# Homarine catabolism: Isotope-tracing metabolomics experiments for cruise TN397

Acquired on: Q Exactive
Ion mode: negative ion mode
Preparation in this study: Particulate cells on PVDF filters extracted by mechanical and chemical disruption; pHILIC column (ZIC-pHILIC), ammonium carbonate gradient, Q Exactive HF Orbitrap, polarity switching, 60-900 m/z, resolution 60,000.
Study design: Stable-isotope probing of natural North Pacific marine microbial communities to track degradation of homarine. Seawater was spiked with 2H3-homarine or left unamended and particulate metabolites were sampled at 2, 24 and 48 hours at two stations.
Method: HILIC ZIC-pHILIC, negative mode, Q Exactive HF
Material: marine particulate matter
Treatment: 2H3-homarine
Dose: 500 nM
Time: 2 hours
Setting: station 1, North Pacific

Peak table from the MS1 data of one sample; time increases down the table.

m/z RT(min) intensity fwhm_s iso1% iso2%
76.003 13.90 1.1e5 43 - -
138.030 13.90 8.7e4 7 - -
98.035 13.90 8.7e4 19 - -
140.046 13.90 8.4e4 44 - -
84.027 13.90 7.0e4 22 - -
132.019 13.90 6.0e4 7 - -
147.031 13.90 4.4e4 6 - -
148.062 13.90 4.3e4 15 - -
117.045 13.90 3.9e4 20 - -
129.030 13.91 5.8e4 31 - -
179.056 13.91 5.0e4 20 - -
94.992 13.91 3.8e4 7 - -
94.956 13.91 3.7e4 6 - -
61.036 13.93 9.5e4 14 - -
79.029 13.93 5.7e4 9 - -
85.040 13.93 4.1e4 10 - -
163.062 13.96 2.9e5 56 - -
94.029 13.96 9.1e4 46 - -
162.078 13.96 4.5e4 8 - -
136.051 13.98 4.2e5 57 - -
131.035 13.98 3.7e5 9 - -
122.035 13.98 3.7e5 16 - -
121.051 13.98 3.3e5 33 - -
130.040 13.98 3.3e5 33 - -
134.035 13.98 3.3e5 29 - -
90.009 13.98 2.9e5 8 - -
107.024 13.98 2.7e5 24 - -
133.051 13.98 2.7e5 34 - -
107.043 13.98 2.7e5 34 - -
157.051 13.98 2.5e5 34 - -
171.067 13.98 2.2e5 57 - -
97.040 13.98 2.2e5 81 - -
147.067 13.98 1.9e5 8 - -
175.062 13.98 1.8e5 5 - -
186.078 13.98 1.6e5 19 - -
121.040 13.98 1.5e5 43 - -
144.056 13.98 1.4e5 28 - -
161.046 13.98 1.3e5 5 - -
189.078 13.98 1.1e5 51 - -
119.024 13.98 1.1e5 5 - -
177.078 13.98 1.1e5 33 - -
146.072 13.98 1.1e5 18 - -
173.083 13.98 1.0e5 11 - -
160.051 13.98 1.0e5 11 - -
133.040 13.98 9.7e4 5 - -
202.073 13.98 9.4e4 5 - -
152.046 13.98 8.9e4 18 - -
187.062 13.98 8.8e4 28 - -
61.027 13.98 8.4e4 10 - -
135.055 13.98 7.8e4 55 - -
178.062 13.98 7.7e4 5 - -
190.073 13.98 7.4e4 31 - -
100.003 13.98 6.9e4 35 - -
161.083 13.98 6.8e4 17 - -
158.072 13.98 6.5e4 12 - -
164.046 13.98 6.0e4 50 - -
183.067 13.98 6.0e4 55 - -
142.040 13.98 5.8e4 30 - -
160.062 13.98 5.3e4 56 - -
157.011 13.98 5.1e4 26 - -
174.067 13.98 5.1e4 48 - -
200.094 13.98 4.8e4 33 - -
94.040 13.98 4.7e4 6 - -
225.089 13.98 4.6e4 8 - -
191.057 13.98 4.5e4 16 - -
256.947 14.01 5.8e4 95 - -
134.981 14.02 1.7e5 123 - -
237.124 14.02 4.7e4 45 - -
124.048 14.02 3.8e4 9 - -
133.984 14.04 1.6e5 105 - -
95.024 14.05 2.8e5 58 - -
100.039 14.05 9.2e4 109 - -
166.062 14.05 7.6e4 46 - -
94.004 14.05 6.6e4 14 - -
107.037 14.05 5.9e4 34 - -
216.089 14.05 5.4e4 57 - -
92.032 14.05 5.2e4 50 - -
201.078 14.05 5.0e4 22 - -
95.060 14.05 4.5e4 22 - -
116.034 14.05 4.2e4 17 - -
112.985 14.05 3.9e4 21 - -
115.014 14.05 3.8e4 31 - -
99.019 14.07 2.0e5 187 - -
69.008 14.07 1.3e5 38 - -
61.027 14.07 8.2e4 5 - -
128.034 14.07 6.8e4 17 - -
61.003 14.08 8.4e4 12 - -
73.016 14.10 8.1e4 28 - -
164.082 14.10 4.2e4 10 - -
61.998 14.13 9.5e4 9 - -
210.078 14.13 5.8e4 18 - -
137.046 14.13 4.9e4 12 - -
94.040 14.13 4.2e4 9 - -
61.027 14.15 8.8e4 17 - -
101.035 14.15 7.4e4 9 - -
81.045 14.16 3.5e5 60 - -
124.051 14.19 2.2e5 29 - -
146.035 14.19 1.0e5 19 - -
134.071 14.19 9.7e4 13 - -
198.078 14.19 9.4e4 33 - -
116.024 14.19 9.4e4 43 - -
123.019 14.19 9.0e4 29 - -
133.059 14.19 7.7e4 21 - -
94.004 14.19 6.0e4 23 - -
110.024 14.19 5.8e4 32 - -
200.094 14.19 5.7e4 11 - -
174.078 14.19 4.6e4 17 - -
122.071 14.19 4.3e4 18 - -
179.057 14.19 4.1e4 9 - -
148.961 14.21 2.1e5 126 - -
162.067 14.21 1.4e5 13 - -
172.062 14.21 9.3e4 14 - -
89.013 14.21 8.6e4 29 - -
110.043 14.21 7.3e4 56 - -
119.061 14.21 7.1e4 6 - -
135.067 14.21 6.5e4 55 - -
158.047 14.21 5.6e4 14 - -
115.050 14.21 4.4e4 21 - -
61.003 14.22 8.1e4 6 - -
158.016 14.22 4.3e4 10 - -
126.030 14.22 4.0e4 10 - -
190.974 14.24 2.0e5 107 - -
192.972 14.30 8.6e4 104 - -
191.093 14.30 4.6e4 45 - -
61.017 14.33 3.0e5 9 - -
102.988 14.33 3.8e4 17 - -
116.079 14.33 3.7e4 19 - -
206.952 14.35 1.0e5 70 - -
61.037 14.35 4.2e4 10 - -
133.013 14.35 3.9e4 15 - -
200.986 14.36 6.3e4 8 - -
124.051 14.38 1.6e5 16 - -
112.039 14.38 5.5e4 55 - -
79.029 14.38 4.3e4 12 - -
61.027 14.39 8.6e4 12 - -
139.050 14.39 7.1e4 17 - -
61.004 14.44 6.4e4 26 - -
75.993 14.47 3.2e5 142 - -
97.972 14.47 4.2e4 23 - -
122.035 14.49 2.1e5 12 - -
140.965 14.49 1.1e5 125 - -
142.040 14.49 4.3e4 5 - -
165.078 14.49 4.0e4 5 - -
76.990 14.50 3.7e5 144 - -
93.019 14.50 5.0e4 8 - -
162.078 14.50 3.8e4 7 - -
137.046 14.52 4.0e4 6 - -
214.081 14.56 9.1e4 6 - -
101.023 14.58 2.9e5 221 - -
249.970 14.58 1.1e5 10 - -
118.941 14.59 3.8e5 4 - -
158.008 14.59 3.6e5 120 - -
61.115 14.59 3.4e5 5 - -
61.027 14.59 1.6e5 7 - -
73.028 14.61 4.3e5 131 - -
226.054 14.62 4.0e5 10 - -
84.008 14.64 4.3e5 5 - -
390.863 14.71 4.3e5 12 - -
137.940 14.74 4.3e5 24 - -
96.889 14.74 3.6e5 15 - -
213.073 14.82 2.7e5 14 - -
232.874 14.84 3.9e5 12 - -
88.003 14.85 4.2e5 30 - -
61.115 14.91 3.8e5 13 - -
118.941 14.95 4.0e5 20 - -
214.080 14.95 2.0e5 10 - -
143.107 14.96 2.7e5 28 - -
84.008 14.98 3.0e5 16 - -
87.019 14.99 1.1e5 8 - -
61.115 15.01 3.7e5 8 - -
61.036 15.01 1.6e5 13 - -
198.078 15.02 1.5e5 7 - -
129.091 15.06 1.5e5 67 - -
154.965 15.07 1.2e5 7 - -
115.039 15.09 1.3e5 10 - -
129.030 15.09 7.7e4 6 - -
91.039 15.12 5.7e4 19 - -
138.937 15.15 1.6e5 10 - -
176.932 15.15 7.8e4 4 - -
128.967 15.17 1.5e5 17 - -
336.834 15.17 6.0e4 12 - -
184.976 15.17 4.3e4 6 - -
116.928 15.20 1.9e5 11 - -
119.035 15.21 4.1e4 29 - -
228.089 15.23 5.2e4 15 - -
93.045 15.23 3.8e4 18 - -
147.030 15.23 3.8e4 7 - -
160.062 15.24 7.9e4 8 - -
117.091 15.24 6.6e4 13 - -
151.051 15.24 5.8e4 13 - -
162.078 15.24 5.5e4 10 - -
193.073 15.24 4.5e4 10 - -
191.093 15.24 3.9e4 19 - -
61.003 15.26 8.0e4 19 - -
143.070 15.26 3.7e4 6 - -
195.931 15.28 3.7e4 9 - -
112.014 15.29 6.7e4 16 - -
135.019 15.31 4.2e4 11 - -
157.011 15.32 4.1e4 5 - -
113.035 15.34 1.1e5 22 - -
